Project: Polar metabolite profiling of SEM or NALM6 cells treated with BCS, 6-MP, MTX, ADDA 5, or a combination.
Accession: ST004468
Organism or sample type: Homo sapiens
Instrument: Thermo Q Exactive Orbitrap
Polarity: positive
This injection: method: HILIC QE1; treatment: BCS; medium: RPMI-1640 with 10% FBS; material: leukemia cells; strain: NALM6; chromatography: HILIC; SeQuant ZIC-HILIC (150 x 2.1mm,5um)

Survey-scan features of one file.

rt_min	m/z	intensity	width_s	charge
0.26	124.087	2.5e8	12	-
0.31	253.104	8.3e6	21	1
0.31	99.079	3.7e6	12	-
0.36	269.099	5.5e6	31	1
0.46	124.087	2.8e8	15	1
0.46	125.090	1.8e7	42	-
0.46	74.096	8.9e6	9	-
0.46	125.084	2.6e6	7	-
0.56	99.079	4.5e6	6	-
0.56	100.063	3.1e6	6	-
0.56	125.084	2.8e6	4	-
0.61	74.096	1.7e7	7	1
0.61	102.127	4.9e6	4	1
0.61	736.541	1.2e6	7	-
0.68	125.084	2.5e6	16	-
0.71	124.087	2.3e8	15	-
0.78	102.127	5.0e6	19	-
0.78	118.086	2.3e6	16	-
0.78	358.367	1.2e6	56	1
0.78	708.510	1.0e6	32	1
0.81	124.082	1.9e6	40	-
0.81	123.079	1.1e6	9	-
0.93	74.096	1.2e7	22	1
0.96	125.084	3.0e6	6	-
0.96	136.061	1.1e6	113	-
1.11	125.084	3.0e6	10	-
1.11	124.091	2.0e6	32	-
1.28	74.096	1.4e7	11	-
1.28	102.127	3.8e6	28	-
1.28	118.086	2.6e6	22	-
1.28	721.506	1.5e6	24	1
1.33	99.079	2.5e6	21	-
1.36	125.090	1.9e7	23	1
1.36	125.084	2.7e6	15	-
1.36	123.079	1.6e6	8	-
1.36	81.045	1.1e6	26	1
1.41	118.086	2.4e6	36	-
1.52	74.096	8.7e6	10	-
1.65	74.096	1.1e7	13	-
1.65	124.082	1.4e6	23	-
1.68	124.087	2.9e8	18	1
1.68	125.084	2.9e6	21	-
1.68	99.079	2.3e6	21	-
1.74	74.096	5.0e6	11	-
1.79	102.128	2.8e6	13	-
1.79	123.079	2.4e6	13	-
1.79	124.083	1.5e6	13	-
1.79	75.055	1.1e6	52	-
1.87	904.589	5.3e6	13	1
1.87	790.559	2.7e6	13	-
1.87	812.543	1.3e6	13	1
1.87	836.543	1.2e6	11	1
1.87	902.574	1.2e6	11	1
1.87	838.558	1.0e6	11	1
1.87	887.563	1.0e6	11	1
1.90	627.534	2.0e6	13	1
1.92	124.087	2.5e8	21	1
1.95	760.583	5.8e7	22	1
1.95	786.599	2.7e7	22	1
1.95	782.568	2.2e7	22	1
1.95	810.599	2.1e7	22	1
1.95	808.583	2.0e7	21	1
1.95	758.568	1.5e7	22	-
1.95	788.614	1.2e7	22	1
1.95	784.582	1.1e7	22	1
1.95	733.556	8.5e6	22	-
1.95	768.551	8.1e6	26	1
1.95	768.588	7.3e6	21	1
1.95	766.572	7.0e6	21	1
1.95	794.603	5.9e6	21	1
1.95	806.568	5.4e6	19	1
1.95	718.573	5.1e6	21	1
1.95	746.604	4.2e6	22	-
1.95	735.571	4.2e6	22	1
1.95	832.583	4.2e6	21	1
1.95	834.598	4.1e6	8	1
1.95	724.526	3.9e6	24	1
1.95	746.567	3.8e6	22	1
1.95	792.588	3.3e6	22	1
1.95	744.588	3.0e6	21	1
1.95	780.552	2.9e6	22	1
1.95	796.617	2.8e6	21	1
1.95	836.613	2.8e6	21	1
1.95	752.557	2.5e6	8	1
1.95	766.536	2.4e6	26	1
1.95	830.568	2.3e6	24	1
1.95	744.552	2.2e6	22	1
1.95	716.557	2.2e6	22	-
1.95	772.583	2.0e6	22	1
1.95	750.541	2.0e6	10	1
1.95	856.583	1.8e6	22	1
1.95	774.598	1.7e6	22	1
1.95	756.552	1.7e6	22	1
1.95	730.537	1.6e6	22	-
1.95	791.562	1.4e6	13	-
1.95	858.598	1.3e6	6	1
1.95	854.568	1.3e6	21	1
1.95	796.582	1.2e6	24	1
1.95	740.521	1.1e6	26	-
1.95	654.331	1.1e6	6	1
